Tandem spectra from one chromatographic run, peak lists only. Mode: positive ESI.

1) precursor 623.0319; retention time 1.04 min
540.0058 (999), 623.0320 (990), 477.9883 (371), 558.0166 (336), 393.9710 (247), 475.9914 (225), 455.9854 (180), 413.9758 (163), 415.9703 (156), 331.9532 (120), 541.0072 (111), 351.9605 (89), 353.9561 (70), 457.9821 (61), 289.9431 (53), 478.9866 (51), 291.9391 (49), 494.0025 (44), 269.9391 (44), 559.0174 (42), 287.9471 (38), 290.9265 (37), 373.9614 (36)

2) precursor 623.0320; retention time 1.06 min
540.0057 (999), 623.0319 (872), 477.9883 (398), 558.0162 (331), 393.9700 (234), 475.9921 (219), 455.9868 (207), 413.9751 (148), 415.9713 (142), 541.0088 (114), 331.9528 (112), 351.9582 (99), 457.9813 (67), 289.9425 (61), 373.9616 (55), 333.9485 (49), 353.9549 (47), 287.9466 (47), 559.0201 (45), 290.9273 (42), 395.9677 (42), 245.9347 (40), 329.9563 (39), 125.9912 (39), 352.9455 (37), 478.9864 (37), 269.9355 (36), 204.9761 (33), 292.9242 (33), 291.9373 (32), 414.9640 (31)

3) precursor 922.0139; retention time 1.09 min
922.0150 (999), 301.1226 (120), 211.0562 (87), 754.1785 (21), 508.0522 (21), 301.1735 (21), 699.3984 (21), 213.0633 (19), 196.1095 (18), 583.2575 (18), 622.0502 (18), 214.1298 (18), 772.4459 (18), 437.1517 (17), 535.4683 (17), 655.9617 (17), 736.9904 (17)

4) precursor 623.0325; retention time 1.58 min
540.0063 (999), 623.0317 (863), 477.9894 (401), 558.0159 (282), 475.9937 (245), 393.9688 (232), 455.9867 (182), 413.9766 (142), 415.9705 (141), 331.9522 (139), 541.0063 (128), 351.9589 (90), 289.9426 (74), 457.9802 (69), 395.9648 (56), 353.9541 (52), 269.9354 (45), 349.9636 (43), 291.9409 (42), 290.9288 (40), 478.9862 (39), 333.9499 (36), 329.9590 (35), 287.9485 (35), 292.9242 (33), 245.9361 (33), 371.9663 (33), 311.9440 (33), 352.9418 (32), 411.9824 (32), 559.0184 (32)

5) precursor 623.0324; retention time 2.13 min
540.0059 (999), 623.0320 (942), 477.9893 (367), 558.0164 (346), 475.9931 (229), 393.9704 (222), 455.9867 (212), 413.9762 (152), 415.9724 (144), 331.9551 (142), 351.9604 (102), 541.0092 (101), 289.9436 (83), 353.9541 (67), 457.9824 (59), 291.9384 (53), 395.9647 (51), 287.9479 (47), 478.9894 (46), 290.9286 (43), 559.0204 (41), 125.9928 (40), 352.9494 (37), 373.9613 (36), 269.9385 (35), 248.9831 (34), 309.9486 (34), 416.9590 (34), 349.9633 (34), 411.9823 (33), 292.9235 (33), 329.9594 (33)

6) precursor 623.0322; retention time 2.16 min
540.0059 (999), 623.0330 (818), 477.9900 (373), 558.0154 (348), 475.9936 (252), 393.9706 (249), 455.9855 (215), 413.9763 (140), 331.9528 (139), 541.0095 (134), 415.9725 (128), 351.9595 (97), 289.9424 (68), 291.9396 (57), 457.9860 (53), 395.9649 (50), 559.0217 (50), 373.9650 (49), 329.9580 (48), 353.9546 (47), 478.9832 (45), 290.9267 (45), 287.9457 (44), 125.9920 (43), 269.9361 (41), 245.9359 (34), 274.9325 (34), 292.9234 (33), 311.9463 (33), 352.9431 (32)

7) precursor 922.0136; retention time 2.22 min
922.0140 (999), 301.0669 (147), 789.9973 (72), 677.9866 (55), 622.0266 (37), 301.1206 (33), 302.0735 (29), 643.9961 (29), 299.0795 (25), 869.3318 (25), 621.7356 (24), 543.4825 (24), 582.6107 (24), 419.1334 (21), 621.9843 (21), 390.1872 (21), 761.9689 (21), 507.7238 (21), 277.0777 (20), 402.2909 (20), 600.1333 (20), 211.0678 (20), 288.9388 (19)

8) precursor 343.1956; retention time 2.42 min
343.1932 (999), 254.1511 (398), 129.1005 (270), 272.1618 (234), 325.1811 (200), 187.1060 (164), 110.0711 (162), 110.1006 (148), 132.1017 (120), 183.1109 (109), 199.0635 (109), 148.0586 (108), 155.1206 (105), 255.1322 (104), 341.1665 (97), 244.1639 (97), 184.1223 (94), 130.0002 (93), 244.1361 (86), 341.1056 (84), 196.0700 (82), 120.0779 (80), 216.0979 (77), 238.1201 (74), 269.1536 (74), 323.1549 (74), 212.1026 (73), 226.1580 (73), 283.1677 (73), 98.0617 (71), 137.0616 (68), 165.0524 (67), 189.1356 (67), 134.0702 (66), 141.0617 (65), 178.0895 (65)

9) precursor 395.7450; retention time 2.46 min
244.1651 (999), 169.0984 (583), 141.1013 (330), 226.1578 (272), 266.1551 (261), 197.1047 (189), 136.0755 (160), 183.1459 (153), 129.1031 (137), 215.1406 (134), 227.1398 (134), 337.1888 (133), 120.0779 (131), 138.1154 (121), 245.1752 (116), 95.0626 (111), 363.2032 (105), 235.1198 (104), 216.1126 (100), 147.1165 (97), 155.0808 (96), 193.0960 (95), 283.1398 (93), 175.0907 (92), 101.1115 (92), 284.1266 (90), 192.0319 (88), 239.1565 (88), 255.1393 (88), 314.1250 (84), 185.0940 (83), 341.1502 (81), 380.2093 (81), 192.0847 (80), 237.1290 (80), 267.1130 (80)

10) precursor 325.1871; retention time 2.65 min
175.1208 (999), 120.0841 (916), 273.1170 (405), 158.0926 (317), 191.0795 (270), 185.1679 (258), 263.1039 (222), 215.1384 (207), 156.0806 (206), 129.1028 (203), 176.1217 (168), 211.1417 (166), 116.0677 (156), 255.1028 (133), 278.0851 (121), 217.0986 (120), 229.1568 (119), 212.0214 (118), 233.1587 (118), 256.1141 (117), 158.0568 (113), 239.1450 (113), 121.0868 (110), 236.1183 (106), 136.0777 (106), 279.1128 (106), 212.1069 (105), 114.0892 (100), 171.0698 (100), 184.0740 (98), 126.0447 (97), 159.0923 (97), 202.0913 (97), 178.0440 (96), 235.1088 (95), 173.1331 (94)

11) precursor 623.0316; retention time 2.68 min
540.0055 (999), 623.0322 (914), 477.9888 (355), 558.0179 (294), 475.9928 (205), 393.9708 (186), 455.9862 (158), 415.9721 (136), 413.9767 (135), 541.0089 (108), 331.9535 (94), 351.9590 (77), 457.9832 (64), 478.9892 (54), 289.9442 (53), 125.9925 (47), 395.9672 (47), 353.9548 (42), 290.9278 (41), 559.0225 (40), 333.9501 (39), 269.9382 (39), 291.9390 (36), 287.9471 (34)

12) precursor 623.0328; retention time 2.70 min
540.0054 (999), 623.0308 (917), 477.9873 (419), 558.0161 (346), 475.9924 (258), 393.9690 (257), 455.9850 (224), 415.9718 (170), 413.9753 (167), 331.9524 (130), 541.0076 (125), 351.9592 (114), 289.9423 (87), 457.9815 (71), 478.9836 (65), 287.9463 (64), 353.9538 (54), 333.9477 (51), 290.9269 (48), 373.9621 (47), 291.9377 (45), 559.0195 (45), 329.9573 (45), 125.9913 (44), 311.9468 (44), 395.9642 (43), 269.9388 (42), 352.9432 (40), 274.9327 (38), 245.9371 (37), 204.9743 (34), 602.0250 (33)

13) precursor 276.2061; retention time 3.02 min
163.1253 (999), 276.2065 (710), 137.1068 (616), 191.1548 (333), 189.1368 (255), 175.1227 (188), 149.1089 (136), 136.0779 (134), 138.1119 (112), 190.1504 (112), 232.1885 (103), 120.0855 (93), 161.1067 (90), 121.0716 (90), 95.0622 (85), 146.0598 (78), 179.0801 (77), 203.1452 (67), 136.1001 (65), 148.0955 (65), 177.1050 (64), 174.1149 (61), 169.0642 (60), 259.1480 (60), 107.0672 (59), 120.0686 (58), 147.0905 (58), 171.0626 (57), 251.0808 (56), 128.0546 (56), 164.1199 (56), 151.0876 (54), 148.1154 (53), 161.0778 (52), 233.1889 (52), 153.0652 (50)

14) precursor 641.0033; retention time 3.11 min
215.1387 (999), 410.2370 (452), 311.1690 (366), 428.2492 (271), 400.2535 (176), 382.2409 (162), 315.1661 (155), 171.1132 (146), 602.0186 (120), 297.1544 (114), 240.1334 (105), 329.1801 (99), 314.2052 (90), 143.1181 (86), 197.1640 (80), 216.1428 (77), 228.1273 (71), 411.2376 (66), 401.2657 (64), 254.1451 (56), 312.1818 (53), 284.1910 (52), 284.1586 (50), 229.1562 (49), 328.1884 (46), 326.2106 (45), 282.1940 (42), 230.1543 (42), 131.0813 (42), 429.2536 (42), 356.2244 (41), 258.1287 (40), 383.2245 (40), 308.2000 (38), 384.2283 (34), 244.1642 (34)

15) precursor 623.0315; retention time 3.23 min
540.0053 (999), 623.0317 (913), 477.9890 (401), 558.0167 (347), 475.9918 (231), 393.9702 (229), 455.9863 (218), 413.9753 (153), 415.9725 (145), 541.0085 (123), 331.9527 (117), 351.9568 (102), 289.9439 (91), 457.9833 (68), 353.9547 (59), 291.9379 (52), 290.9273 (52), 287.9479 (48), 373.9624 (43), 478.9861 (42), 125.9929 (42), 311.9476 (39), 329.9576 (36), 395.9675 (36), 333.9509 (36), 559.0192 (34), 247.9323 (33), 309.9563 (33), 352.9416 (33)

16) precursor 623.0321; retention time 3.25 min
540.0060 (999), 623.0325 (917), 477.9880 (404), 558.0180 (325), 393.9699 (250), 475.9916 (249), 455.9869 (190), 415.9717 (146), 413.9743 (144), 541.0071 (125), 331.9539 (106), 351.9601 (94), 289.9419 (70), 457.9838 (68), 287.9460 (59), 395.9645 (53), 373.9603 (52), 353.9559 (50), 291.9405 (48), 290.9280 (48), 125.9912 (47), 329.9566 (46), 478.9848 (45), 269.9365 (44), 333.9507 (43), 494.0032 (37), 349.9629 (36), 416.9586 (35), 559.0197 (34)

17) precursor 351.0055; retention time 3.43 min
114.0917 (999), 209.1632 (315), 228.1581 (290), 115.0893 (126), 156.1334 (119), 160.0414 (109), 285.6988 (108), 311.2435 (102), 322.2441 (97), 342.2368 (97), 239.1556 (96), 192.1045 (87), 331.7529 (85), 339.2712 (83), 184.1383 (80), 339.2330 (78), 212.1181 (77), 235.0798 (77), 227.1769 (76), 178.1397 (73), 100.0256 (72), 106.0465 (72), 144.0790 (72), 282.1514 (72), 148.0417 (71), 170.0631 (71), 300.1608 (68), 340.2767 (68), 139.0289 (67), 150.0795 (67), 286.1932 (67), 300.9826 (67), 120.0718 (65)

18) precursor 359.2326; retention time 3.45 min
359.2324 (999), 293.6854 (175), 350.2262 (131), 294.1857 (58), 237.1440 (54), 350.7283 (54), 209.1620 (23), 246.1437 (23), 285.1778 (22), 341.2202 (18), 294.6845 (15), 96.0833 (15), 293.1909 (14), 283.1302 (14), 228.1390 (13), 227.1751 (13), 254.2125 (12), 280.6997 (12), 301.1359 (12), 236.1971 (11), 341.7189 (11), 208.1800 (10), 113.1017 (9), 257.1589 (9), 224.1592 (9), 159.0902 (8), 272.1873 (8), 276.1763 (7), 329.2275 (7), 351.2265 (7), 305.1830 (7), 139.1227 (7), 225.1552 (7)

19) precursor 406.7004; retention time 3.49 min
188.0695 (999), 213.0866 (883), 284.1231 (880), 302.1485 (683), 185.0915 (536), 398.1658 (446), 283.1420 (433), 205.0980 (426), 159.0914 (389), 266.1156 (283), 169.0966 (271), 353.1416 (208), 146.0597 (182), 370.1707 (182), 303.1510 (179), 380.1525 (179), 120.0641 (162), 228.1323 (146), 186.0887 (141), 130.0658 (130), 189.0717 (126), 308.1608 (111), 196.0699 (111), 381.1489 (110), 256.1414 (109), 200.1397 (109), 281.1585 (107), 399.1783 (104), 282.1551 (93), 186.1195 (88), 201.1260 (83), 251.2014 (82), 264.1287 (81), 118.0647 (80), 199.0725 (78), 396.2223 (77)

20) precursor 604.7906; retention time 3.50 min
302.1496 (999), 205.0969 (186), 512.2095 (180), 303.1519 (161), 283.1416 (68), 188.0705 (65), 495.1871 (41), 440.2210 (33), 398.1808 (33), 284.1271 (32)

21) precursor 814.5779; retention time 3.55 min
814.5778 (999), 794.6064 (5), 415.7754 (5)

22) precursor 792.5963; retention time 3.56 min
792.5966 (999), 774.5854 (325), 775.5909 (152), 209.1654 (88), 435.3284 (80), 322.2473 (78), 661.4999 (71), 228.1598 (58), 341.2404 (52), 548.4147 (50), 679.5126 (44), 114.0908 (43), 776.5886 (37), 339.2795 (36), 323.2423 (28), 662.4977 (27), 436.3313 (26), 454.3265 (26), 680.5109 (24), 452.3553 (23), 567.4307 (23), 547.4268 (21), 549.4116 (20), 565.4406 (19), 210.1673 (17), 229.1567 (16), 453.3567 (16), 342.2568 (15), 226.1916 (15), 566.4450 (15), 568.4094 (14), 340.2665 (12), 358.2752 (11), 678.5254 (11), 341.1540 (10), 550.4207 (10)

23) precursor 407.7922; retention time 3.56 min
114.0915 (999), 209.1673 (142), 341.2405 (88), 228.1571 (81), 115.0966 (79), 227.1737 (66), 398.7910 (62), 342.2446 (61), 226.1919 (59), 248.1770 (57), 399.2926 (54), 322.2438 (53), 407.7877 (53), 285.7061 (46), 344.2452 (42), 399.7933 (41), 363.1861 (40), 263.1409 (39), 229.1601 (37), 217.1582 (35), 340.2670 (35), 187.0874 (34), 309.2263 (34), 213.0888 (33), 177.1028 (33), 158.0988 (32), 298.1651 (32), 216.1215 (31), 359.2393 (30)

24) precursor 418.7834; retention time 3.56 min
416.2780 (999), 415.7761 (593), 416.7824 (320), 418.7896 (243), 301.1923 (139), 96.0819 (130), 417.2685 (130), 237.1350 (123), 415.7325 (112), 259.1494 (111), 399.2964 (106), 349.7364 (104), 350.7366 (104), 364.2312 (101), 400.2848 (95), 294.1837 (92), 192.1395 (86), 107.0844 (84), 227.1361 (84), 408.7773 (84), 206.0781 (83), 293.7021 (78), 266.1235 (77), 378.1983 (76), 407.7728 (76), 400.1402 (74), 98.1025 (73), 343.2093 (70), 229.1501 (68), 138.1303 (67), 406.7572 (67), 294.2465 (66), 294.6915 (66), 361.1100 (66), 375.2290 (65), 231.0673 (63)

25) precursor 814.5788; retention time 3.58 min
814.5787 (999), 793.6013 (6), 794.6002 (6), 284.1228 (6)

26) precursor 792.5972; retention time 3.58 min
792.6011 (999), 774.5905 (326), 228.1575 (141), 114.0910 (125), 454.3257 (103), 661.5102 (102), 322.2499 (92), 209.1614 (88), 341.2442 (80), 310.2142 (69), 680.5173 (64), 775.5983 (62), 227.1052 (62), 435.3146 (61), 548.4152 (56), 729.9453 (56), 602.3238 (53), 248.0833 (47), 323.2469 (45), 560.0178 (44), 505.1768 (43), 622.0481 (42), 226.1864 (41), 270.1324 (41), 375.1446 (41), 447.1850 (41), 565.4530 (40), 730.9402 (40), 229.1773 (39), 547.4327 (39), 175.0459 (37), 431.2584 (37), 226.1535 (36), 400.0833 (36), 631.4553 (36), 566.2347 (34)

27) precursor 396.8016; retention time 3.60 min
114.0923 (999), 228.1601 (433), 209.1678 (356), 226.1910 (261), 322.2440 (255), 227.1725 (220), 257.1651 (186), 229.1591 (106), 211.1483 (99), 285.1595 (94), 241.1674 (93), 115.0955 (92), 340.2555 (92), 190.1289 (91), 239.1481 (87), 210.1577 (82), 341.2480 (76), 339.2593 (74), 205.1597 (71), 221.1332 (71), 207.1290 (66), 255.1569 (66), 131.9711 (64), 139.1284 (62), 178.1379 (62), 144.0823 (61), 208.1166 (60), 380.1746 (60), 145.0916 (59), 321.2672 (56), 354.2193 (55), 112.1092 (54), 219.1477 (53), 174.1008 (50), 342.2378 (50), 253.1230 (49)

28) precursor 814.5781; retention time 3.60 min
814.5763 (999), 302.1510 (139), 220.1076 (50), 425.7656 (50), 214.0855 (44), 331.0167 (43), 137.0821 (43), 567.4091 (42), 195.0737 (36), 196.1030 (36), 199.1025 (36), 486.8692 (36), 139.1211 (36), 484.2230 (36), 529.2961 (35), 420.1913 (34), 601.3144 (34), 643.9498 (34), 191.0290 (33), 468.1625 (33), 647.9979 (33), 193.0818 (33), 353.2224 (33), 178.1029 (32), 459.1404 (31), 579.1002 (31), 655.0844 (31), 265.1539 (31)

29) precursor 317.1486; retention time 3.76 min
137.1082 (999), 209.0912 (406), 138.1141 (184), 169.0994 (97), 210.0975 (93), 154.0701 (90), 103.0403 (69), 169.1359 (60), 215.1651 (60), 272.1345 (56), 143.0812 (56), 188.1162 (54), 128.0772 (54), 177.1055 (54), 173.9653 (50), 122.0890 (49), 163.0851 (48), 181.0931 (47), 184.9414 (46), 258.0020 (46), 312.1371 (45), 116.0701 (44), 185.0764 (44), 239.1843 (43), 199.1006 (42), 219.0232 (41), 142.1214 (40), 228.9725 (40), 150.0647 (39)

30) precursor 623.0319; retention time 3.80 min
540.0067 (999), 623.0323 (859), 477.9889 (353), 558.0165 (313), 393.9694 (249), 475.9920 (209), 455.9865 (198), 413.9755 (150), 541.0098 (125), 415.9728 (112), 331.9539 (107), 351.9591 (93), 353.9548 (69), 289.9427 (63), 269.9367 (60), 457.9809 (58), 478.9904 (52), 287.9472 (46), 290.9269 (43), 559.0198 (42), 329.9585 (42), 373.9646 (41), 333.9485 (40), 395.9657 (39), 291.9378 (33), 391.9749 (32), 352.9444 (32)

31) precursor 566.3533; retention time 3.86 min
120.0665 (999), 368.2769 (377), 102.0580 (350), 350.2672 (192), 369.2885 (130), 291.0864 (105), 150.1345 (98), 231.2169 (82), 387.2999 (80), 247.1542 (76), 137.0806 (75), 228.0403 (73), 249.2218 (72), 380.2525 (71), 247.2060 (69), 368.2073 (69), 135.0677 (67), 267.1729 (65), 333.2622 (65), 189.1638 (64), 478.1849 (64), 221.1615 (63), 245.9635 (62), 158.1208 (61), 181.1360 (61), 200.1326 (59), 385.1813 (59), 432.0614 (59), 322.2816 (58), 129.0954 (57), 247.1845 (57), 348.2224 (57), 381.2658 (57), 398.1175 (57), 187.0858 (56), 368.0897 (55)

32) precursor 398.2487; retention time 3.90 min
398.2476 (999), 380.2354 (262), 396.2315 (195), 291.2486 (124), 293.2108 (112), 115.9604 (104), 180.1072 (91), 140.0702 (91), 334.2796 (90), 131.9782 (88), 165.1324 (83), 316.1915 (82), 318.2444 (79), 326.8496 (71), 133.9743 (70), 123.0944 (67), 136.0985 (67), 210.1222 (67), 327.1777 (67), 311.2116 (66), 100.0428 (63), 223.9696 (61), 341.2638 (60), 396.2794 (60), 209.1009 (59), 277.2244 (58), 109.1011 (57), 393.9757 (57), 291.1934 (56), 144.0793 (55), 191.1191 (55), 229.0826 (55), 269.0126 (55), 382.2493 (55), 147.0915 (55), 330.1909 (53)

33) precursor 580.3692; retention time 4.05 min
120.0664 (999), 382.2944 (279), 102.0575 (136), 364.2820 (117), 383.2972 (91), 121.0717 (74), 133.1025 (66), 380.2827 (56), 381.2841 (56), 398.2803 (55), 279.2329 (52), 336.2847 (40), 365.2846 (37), 352.2138 (36), 382.1842 (36), 139.1154 (35), 400.3127 (33), 422.6683 (32), 380.2484 (31), 423.1975 (30)

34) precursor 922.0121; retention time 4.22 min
922.0134 (999), 544.3053 (285), 398.2506 (77), 545.3271 (70), 545.2937 (68), 516.2524 (58), 448.2567 (50), 789.9645 (48), 360.2833 (42), 251.0110 (39), 588.3317 (37), 217.1348 (36), 382.2437 (33), 547.3269 (33), 919.1083 (33), 203.1117 (32), 755.7204 (32), 230.0444 (32), 559.2552 (32), 738.6031 (30), 399.2445 (30), 511.9796 (30), 216.1469 (29), 295.1537 (29), 530.3467 (29), 544.2447 (29), 578.2296 (29), 849.3911 (29), 560.2798 (29), 546.3135 (28), 825.4745 (28), 398.2133 (27), 805.7310 (27), 104.0548 (27)

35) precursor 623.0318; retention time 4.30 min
540.0062 (999), 623.0321 (879), 477.9897 (391), 558.0157 (338), 393.9696 (235), 455.9864 (227), 475.9944 (218), 415.9727 (158), 413.9769 (151), 331.9534 (148), 541.0090 (113), 351.9572 (94), 289.9415 (89), 457.9825 (74), 353.9566 (67), 287.9447 (58), 478.9880 (52), 269.9373 (51), 329.9570 (50), 333.9487 (50), 290.9282 (46), 291.9384 (46), 395.9680 (43), 559.0214 (42), 373.9641 (41), 125.9920 (36), 411.9799 (34), 204.9747 (33), 292.9202 (32), 311.9452 (32), 245.9364 (32)

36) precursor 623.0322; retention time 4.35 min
540.0057 (999), 623.0318 (927), 477.9890 (377), 558.0167 (324), 393.9706 (229), 475.9927 (207), 455.9863 (177), 413.9754 (159), 415.9719 (156), 541.0101 (113), 331.9521 (111), 351.9594 (82), 289.9434 (74), 353.9529 (54), 457.9822 (53), 395.9655 (52), 287.9464 (49), 352.9452 (44), 373.9618 (43), 269.9373 (41), 411.9776 (41), 478.9808 (41), 559.0170 (40), 329.9578 (39), 311.9481 (39), 290.9248 (38), 391.9768 (36), 248.9798 (35), 291.9409 (34), 349.9629 (34)

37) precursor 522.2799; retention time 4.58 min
136.0759 (999), 184.2054 (668), 212.1006 (276), 233.0931 (262), 278.1128 (250), 209.1879 (237), 261.0865 (186), 281.1216 (158), 299.1354 (156), 209.0919 (147), 167.0818 (134), 101.0723 (130), 313.2473 (121), 250.1191 (115), 185.2097 (115), 427.2849 (115), 184.1095 (107), 181.1004 (105), 271.2364 (96), 316.1591 (93), 392.1599 (93), 323.1381 (90), 375.1278 (88), 208.1084 (83), 107.0497 (78), 137.0780 (77), 184.0727 (75), 260.1004 (74), 295.2393 (73), 323.2325 (73), 409.1819 (73), 389.1432 (72), 119.0493 (71), 410.2705 (69), 191.0796 (66), 157.0593 (64)

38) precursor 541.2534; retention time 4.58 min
541.2531 (999), 532.2487 (223), 532.7436 (152), 136.0774 (137), 517.7349 (127), 346.1723 (102), 523.7299 (101), 533.2332 (100), 466.2127 (97), 121.0704 (83), 358.2861 (81), 225.1344 (81), 334.0792 (79), 120.0640 (77), 380.1455 (76), 527.2296 (68), 378.1102 (67), 382.2280 (66), 518.2434 (65), 448.1781 (64), 351.1784 (61), 385.0746 (60), 97.0984 (59), 430.1027 (58), 378.1521 (56), 401.1094 (56), 422.2078 (56), 436.1536 (55), 329.1862 (51), 103.0409 (51), 419.1346 (51), 198.2246 (50), 408.1975 (49), 526.7618 (49), 518.7442 (47), 328.1070 (46)

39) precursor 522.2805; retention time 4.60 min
136.0748 (999), 184.2063 (886), 212.1036 (498), 299.1328 (343), 278.1154 (304), 209.0931 (244), 233.0896 (230), 209.1893 (194), 216.0689 (182), 208.1121 (164), 167.0815 (160), 316.1696 (144), 156.0754 (142), 261.0798 (141), 182.0813 (134), 210.1960 (134), 250.1246 (133), 185.2077 (131), 275.1023 (130), 392.1544 (122), 330.1812 (112), 372.1116 (111), 279.1223 (108), 106.0509 (106), 137.0807 (103), 181.0945 (103), 184.1066 (103), 115.1164 (98), 129.0641 (98), 211.0594 (96), 357.1099 (96), 313.2276 (93), 226.0803 (91), 243.1032 (90), 209.0521 (87), 215.1186 (83)

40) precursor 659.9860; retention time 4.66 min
658.3364 (999), 303.0663 (233), 640.3142 (178), 553.2990 (135), 396.2745 (127), 596.3354 (110), 571.3033 (109), 378.2465 (97), 658.2438 (88), 640.3572 (75), 455.9741 (74), 603.0200 (73), 496.3298 (68), 384.0088 (66), 531.2469 (62), 285.0331 (60), 192.0444 (56), 351.2001 (56), 128.0365 (55), 352.2450 (54), 147.0768 (53), 348.2293 (52), 539.2709 (51), 360.2441 (50), 498.3385 (50), 539.2265 (50), 557.3159 (49), 284.1761 (48), 368.9998 (48), 602.0115 (48), 154.1264 (47), 285.0573 (47)

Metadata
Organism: Bacillus subtilis
Acquired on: maXis
This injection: genotype: morphotype T; strain: EA-CB0015
Dataset: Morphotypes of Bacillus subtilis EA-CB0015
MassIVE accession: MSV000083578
